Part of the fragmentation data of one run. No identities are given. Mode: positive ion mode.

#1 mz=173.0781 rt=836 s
> m_z 173.081 rel 999
> m_z 130.060 rel 80
> m_z 158.022 rel 55
> m_z 132.057 rel 47

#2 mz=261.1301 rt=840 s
> m_z 261.129 rel 999
> m_z 188.076 rel 79
> m_z 165.092 rel 76
> m_z 137.091 rel 71
> m_z 174.121 rel 65
> m_z 180.859 rel 65
> m_z 179.104 rel 62
> m_z 259.110 rel 57
> m_z 87.972 rel 54
> m_z 158.967 rel 54
> m_z 92.976 rel 52
> m_z 90.975 rel 33

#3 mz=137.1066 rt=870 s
> m_z 137.107 rel 999
> m_z 93.977 rel 76

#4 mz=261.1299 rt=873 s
> m_z 261.131 rel 999
> m_z 90.973 rel 95
> m_z 178.887 rel 53
> m_z 200.104 rel 48
> m_z 232.169 rel 46
> m_z 132.986 rel 43
> m_z 146.059 rel 41
> m_z 204.113 rel 33
> m_z 218.143 rel 33
> m_z 235.913 rel 32
> m_z 259.289 rel 32
> m_z 179.103 rel 30

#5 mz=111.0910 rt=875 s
> m_z 111.091 rel 999
> m_z 97.008 rel 74

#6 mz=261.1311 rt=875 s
> m_z 261.128 rel 999
> m_z 189.090 rel 49
> m_z 230.897 rel 49
> m_z 191.113 rel 47
> m_z 177.013 rel 45
> m_z 218.144 rel 39

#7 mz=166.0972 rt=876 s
> m_z 166.101 rel 999
> m_z 124.085 rel 367
> m_z 125.085 rel 187
> m_z 148.081 rel 95
> m_z 126.058 rel 75
> m_z 149.027 rel 71
> m_z 122.082 rel 51

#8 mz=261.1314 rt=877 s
> m_z 261.128 rel 999
> m_z 179.108 rel 150
> m_z 190.097 rel 122
> m_z 165.081 rel 106
> m_z 123.942 rel 94
> m_z 135.113 rel 94
> m_z 227.059 rel 94
> m_z 196.007 rel 79
> m_z 218.146 rel 79
> m_z 166.097 rel 75
> m_z 242.889 rel 43

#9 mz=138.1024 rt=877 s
> m_z 138.103 rel 999
> m_z 137.110 rel 689
> m_z 137.090 rel 111
> m_z 137.045 rel 50

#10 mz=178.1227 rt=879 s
> m_z 178.124 rel 999
> m_z 119.049 rel 74
> m_z 120.052 rel 60
> m_z 136.086 rel 42
> m_z 91.053 rel 38
> m_z 148.093 rel 33
> m_z 135.088 rel 31
> m_z 162.091 rel 28

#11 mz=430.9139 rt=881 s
> m_z 226.950 rel 999
> m_z 158.964 rel 135
> m_z 362.923 rel 134
> m_z 90.977 rel 130
> m_z 294.945 rel 121
> m_z 227.955 rel 74
> m_z 184.074 rel 56
> m_z 144.992 rel 55
> m_z 200.828 rel 50
> m_z 419.256 rel 50
> m_z 412.727 rel 45
> m_z 81.070 rel 44
> m_z 429.328 rel 43
> m_z 365.088 rel 39
> m_z 251.037 rel 38
> m_z 270.090 rel 37
> m_z 365.125 rel 37
> m_z 384.716 rel 37
> m_z 140.984 rel 36
> m_z 184.888 rel 34
> m_z 91.978 rel 31
> m_z 125.000 rel 30

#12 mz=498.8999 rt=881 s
> m_z 226.953 rel 999
> m_z 362.926 rel 511
> m_z 158.966 rel 379
> m_z 90.975 rel 244
> m_z 226.920 rel 117
> m_z 294.939 rel 93
> m_z 363.930 rel 93
> m_z 402.039 rel 91
> m_z 253.855 rel 80
> m_z 252.888 rel 78
> m_z 250.865 rel 75
> m_z 120.090 rel 73
> m_z 423.870 rel 73
> m_z 427.820 rel 73
> m_z 430.921 rel 73
> m_z 436.803 rel 67
> m_z 337.076 rel 65
> m_z 180.985 rel 62
> m_z 104.104 rel 60
> m_z 386.808 rel 57
> m_z 434.839 rel 57
> m_z 242.923 rel 54

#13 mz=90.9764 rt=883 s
> m_z 88.002 rel 999
> m_z 88.023 rel 462
> m_z 88.996 rel 403
> m_z 78.992 rel 388
> m_z 90.978 rel 388

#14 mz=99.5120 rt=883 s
> m_z 97.009 rel 999
> m_z 88.003 rel 307
> m_z 98.008 rel 266
> m_z 87.004 rel 194
> m_z 96.981 rel 46
> m_z 89.003 rel 41
> m_z 94.942 rel 29

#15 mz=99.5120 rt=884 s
> m_z 97.009 rel 999
> m_z 88.002 rel 196
> m_z 98.005 rel 138
> m_z 96.007 rel 75
> m_z 78.998 rel 46
> m_z 74.938 rel 35

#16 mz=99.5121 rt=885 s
> m_z 97.009 rel 999
> m_z 88.005 rel 339
> m_z 98.007 rel 102
> m_z 96.010 rel 58
> m_z 78.997 rel 47
> m_z 83.996 rel 44
> m_z 89.005 rel 32

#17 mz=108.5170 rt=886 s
> m_z 98.013 rel 999
> m_z 96.008 rel 359
> m_z 87.004 rel 357
> m_z 97.010 rel 207
> m_z 95.011 rel 184
> m_z 86.006 rel 166
> m_z 90.945 rel 81
> m_z 77.999 rel 79
> m_z 99.013 rel 65
> m_z 89.008 rel 63
> m_z 105.016 rel 56
> m_z 96.991 rel 52
> m_z 106.015 rel 43

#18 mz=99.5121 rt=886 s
> m_z 97.009 rel 999
> m_z 88.004 rel 351
> m_z 96.009 rel 194
> m_z 87.003 rel 121
> m_z 98.007 rel 111
> m_z 78.999 rel 39
> m_z 89.001 rel 32
> m_z 96.989 rel 22

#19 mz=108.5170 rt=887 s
> m_z 87.004 rel 999
> m_z 98.012 rel 631
> m_z 96.010 rel 360
> m_z 86.007 rel 219
> m_z 97.012 rel 107
> m_z 77.997 rel 87
> m_z 95.011 rel 87
> m_z 105.016 rel 82
> m_z 91.027 rel 57
> m_z 89.948 rel 56
> m_z 104.998 rel 53
> m_z 86.962 rel 49
> m_z 106.011 rel 48
> m_z 96.067 rel 46
> m_z 96.114 rel 46
> m_z 99.007 rel 46
> m_z 101.008 rel 46
> m_z 95.954 rel 44
> m_z 103.918 rel 44
> m_z 104.931 rel 36
> m_z 98.953 rel 35

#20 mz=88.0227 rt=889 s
> m_z 86.006 rel 999
> m_z 77.998 rel 356
> m_z 85.008 rel 228

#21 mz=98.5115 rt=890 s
> m_z 96.009 rel 999
> m_z 87.004 rel 996
> m_z 97.009 rel 162
> m_z 95.011 rel 113
> m_z 77.998 rel 59
> m_z 88.005 rel 31
> m_z 90.946 rel 30
> m_z 86.008 rel 23

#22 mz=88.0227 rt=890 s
> m_z 86.007 rel 999
> m_z 77.998 rel 245
> m_z 88.025 rel 216

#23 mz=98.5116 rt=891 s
> m_z 87.004 rel 999
> m_z 96.009 rel 983
> m_z 77.999 rel 73
> m_z 90.946 rel 46
> m_z 95.012 rel 42
> m_z 97.010 rel 41
> m_z 87.114 rel 24
> m_z 88.006 rel 21
> m_z 96.085 rel 21

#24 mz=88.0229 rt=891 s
> m_z 86.007 rel 999
> m_z 82.996 rel 173
> m_z 78.000 rel 151
> m_z 86.086 rel 145

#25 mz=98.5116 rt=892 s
> m_z 87.004 rel 999
> m_z 96.009 rel 883
> m_z 86.006 rel 113
> m_z 95.011 rel 47
> m_z 90.948 rel 40
> m_z 77.000 rel 30
> m_z 77.998 rel 24

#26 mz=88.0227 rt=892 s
> m_z 86.007 rel 999
> m_z 77.999 rel 227
> m_z 77.002 rel 208

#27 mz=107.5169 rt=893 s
> m_z 93.020 rel 999
> m_z 105.999 rel 917
> m_z 95.010 rel 717
> m_z 77.000 rel 376
> m_z 86.005 rel 364
> m_z 87.005 rel 353
> m_z 84.013 rel 294
> m_z 96.927 rel 294
> m_z 98.014 rel 282

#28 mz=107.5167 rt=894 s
> m_z 86.007 rel 999
> m_z 77.997 rel 386
> m_z 89.929 rel 375
> m_z 106.000 rel 363
> m_z 75.011 rel 352
> m_z 90.896 rel 329
> m_z 93.017 rel 284
> m_z 97.007 rel 238
> m_z 95.006 rel 227
> m_z 85.987 rel 182
> m_z 86.974 rel 182
> m_z 86.052 rel 170

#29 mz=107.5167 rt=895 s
> m_z 93.020 rel 999
> m_z 86.008 rel 790
> m_z 95.010 rel 768
> m_z 75.008 rel 351
> m_z 88.953 rel 318
> m_z 88.021 rel 274
> m_z 89.939 rel 274
> m_z 84.016 rel 241
> m_z 95.950 rel 209

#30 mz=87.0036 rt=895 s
> m_z 87.004 rel 999
> m_z 77.997 rel 127
> m_z 84.027 rel 121
> m_z 84.016 rel 86

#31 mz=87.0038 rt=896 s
> m_z 87.004 rel 999
> m_z 84.016 rel 78

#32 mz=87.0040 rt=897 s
> m_z 87.004 rel 999
> m_z 77.999 rel 82
> m_z 84.960 rel 58
> m_z 77.004 rel 15
> m_z 74.935 rel 11
> m_z 81.936 rel 7
> m_z 82.997 rel 7
> m_z 76.934 rel 7

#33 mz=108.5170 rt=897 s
> m_z 87.004 rel 999
> m_z 96.009 rel 653
> m_z 99.947 rel 132
> m_z 86.006 rel 112
> m_z 90.947 rel 109
> m_z 77.999 rel 63
> m_z 105.015 rel 54
> m_z 95.012 rel 50
> m_z 81.938 rel 21
> m_z 97.011 rel 20

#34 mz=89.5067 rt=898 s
> m_z 87.004 rel 999
> m_z 77.999 rel 102
> m_z 88.005 rel 80
> m_z 86.006 rel 61
> m_z 79.019 rel 34

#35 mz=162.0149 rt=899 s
> m_z 97.969 rel 999
> m_z 131.973 rel 509
> m_z 141.960 rel 426
> m_z 159.968 rel 397
> m_z 113.963 rel 373
> m_z 90.948 rel 267
> m_z 84.957 rel 203
> m_z 149.981 rel 172
> m_z 115.979 rel 170
> m_z 136.954 rel 163
> m_z 133.990 rel 161
> m_z 118.970 rel 123
> m_z 134.982 rel 112
> m_z 129.955 rel 93
> m_z 125.969 rel 86
> m_z 126.976 rel 84
> m_z 135.047 rel 82
> m_z 107.940 rel 77
> m_z 142.952 rel 77
> m_z 114.966 rel 75
> m_z 150.979 rel 75
> m_z 148.971 rel 71

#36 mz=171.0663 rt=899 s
> m_z 150.012 rel 999
> m_z 155.975 rel 841
> m_z 149.941 rel 828
> m_z 167.970 rel 790
> m_z 90.902 rel 696
> m_z 131.929 rel 487
> m_z 171.065 rel 487
> m_z 159.969 rel 430
> m_z 164.985 rel 360
> m_z 148.978 rel 354
> m_z 90.947 rel 341
> m_z 145.968 rel 341
> m_z 84.960 rel 322
> m_z 132.000 rel 291
> m_z 122.018 rel 278
> m_z 132.952 rel 278
> m_z 88.954 rel 259
> m_z 158.965 rel 259
> m_z 102.948 rel 253
> m_z 143.975 rel 247
> m_z 108.913 rel 240
> m_z 113.967 rel 240

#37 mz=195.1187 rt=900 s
> m_z 164.983 rel 999
> m_z 173.988 rel 219
> m_z 150.968 rel 190
> m_z 170.977 rel 190
> m_z 134.969 rel 187
> m_z 134.955 rel 177
> m_z 192.981 rel 171
> m_z 151.958 rel 148
> m_z 159.967 rel 145
> m_z 195.119 rel 142
> m_z 155.974 rel 132
> m_z 169.952 rel 132
> m_z 172.988 rel 132
> m_z 152.967 rel 127
> m_z 168.958 rel 113
> m_z 148.987 rel 111
> m_z 178.946 rel 108
> m_z 146.975 rel 100
> m_z 135.044 rel 92
> m_z 142.984 rel 92
> m_z 182.998 rel 92
> m_z 100.966 rel 90

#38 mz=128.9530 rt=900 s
> m_z 116.970 rel 999
> m_z 114.973 rel 615
> m_z 113.964 rel 546
> m_z 128.952 rel 521
> m_z 119.973 rel 512
> m_z 118.967 rel 495
> m_z 117.004 rel 478
> m_z 90.950 rel 393
> m_z 87.003 rel 384
> m_z 97.988 rel 359
> m_z 106.997 rel 333
> m_z 102.971 rel 290
> m_z 125.983 rel 290
> m_z 90.903 rel 282
> m_z 118.927 rel 282
> m_z 93.940 rel 273
> m_z 97.006 rel 273
> m_z 107.994 rel 273
> m_z 127.012 rel 273
> m_z 97.958 rel 256
> m_z 93.016 rel 248
> m_z 111.967 rel 222

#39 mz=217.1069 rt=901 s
> m_z 217.105 rel 999
> m_z 195.018 rel 104
> m_z 150.969 rel 81
> m_z 167.021 rel 71
> m_z 215.094 rel 70
> m_z 84.957 rel 60
> m_z 89.963 rel 60
> m_z 196.953 rel 58
> m_z 154.978 rel 53
> m_z 135.924 rel 50
> m_z 173.031 rel 50
> m_z 208.998 rel 48
> m_z 173.945 rel 46
> m_z 195.968 rel 46
> m_z 194.032 rel 45
> m_z 151.939 rel 43
> m_z 121.914 rel 41
> m_z 180.962 rel 41
> m_z 178.929 rel 38
> m_z 191.959 rel 38
> m_z 132.981 rel 36
> m_z 141.969 rel 36

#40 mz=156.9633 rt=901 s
> m_z 90.948 rel 999
> m_z 153.958 rel 958
> m_z 135.945 rel 834
> m_z 131.975 rel 793
> m_z 113.963 rel 661
> m_z 128.951 rel 631
> m_z 125.003 rel 330
> m_z 97.967 rel 327
> m_z 114.971 rel 308
> m_z 100.944 rel 237
> m_z 117.937 rel 203
> m_z 116.971 rel 180
> m_z 152.997 rel 176
> m_z 150.966 rel 169
> m_z 132.956 rel 161
> m_z 146.955 rel 161
> m_z 144.955 rel 158
> m_z 124.969 rel 146
> m_z 111.946 rel 143
> m_z 88.951 rel 135
> m_z 93.066 rel 124
> m_z 88.980 rel 120

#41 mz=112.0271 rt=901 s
> m_z 87.004 rel 999
> m_z 96.009 rel 579
> m_z 90.947 rel 147
> m_z 97.009 rel 140
> m_z 99.947 rel 100
> m_z 106.015 rel 74
> m_z 88.004 rel 72
> m_z 99.014 rel 62
> m_z 105.015 rel 53
> m_z 77.999 rel 53
> m_z 108.958 rel 52
> m_z 109.947 rel 26
> m_z 100.943 rel 23

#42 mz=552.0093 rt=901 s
> m_z 538.502 rel 999
> m_z 526.993 rel 531
> m_z 539.002 rel 195
> m_z 115.959 rel 156
> m_z 527.495 rel 147
> m_z 537.498 rel 79
> m_z 539.493 rel 77
> m_z 526.492 rel 67
> m_z 540.498 rel 67
> m_z 133.973 rel 63
> m_z 527.990 rel 50
> m_z 545.953 rel 39
> m_z 184.951 rel 38
> m_z 548.507 rel 36
> m_z 526.942 rel 34
> m_z 517.998 rel 31
> m_z 453.951 rel 29
> m_z 537.001 rel 29
> m_z 538.432 rel 28
> m_z 527.947 rel 28
> m_z 421.516 rel 26
> m_z 549.986 rel 24

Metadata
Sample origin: Mus musculus
MS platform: maXis
Dataset: CalTech murine model autism study
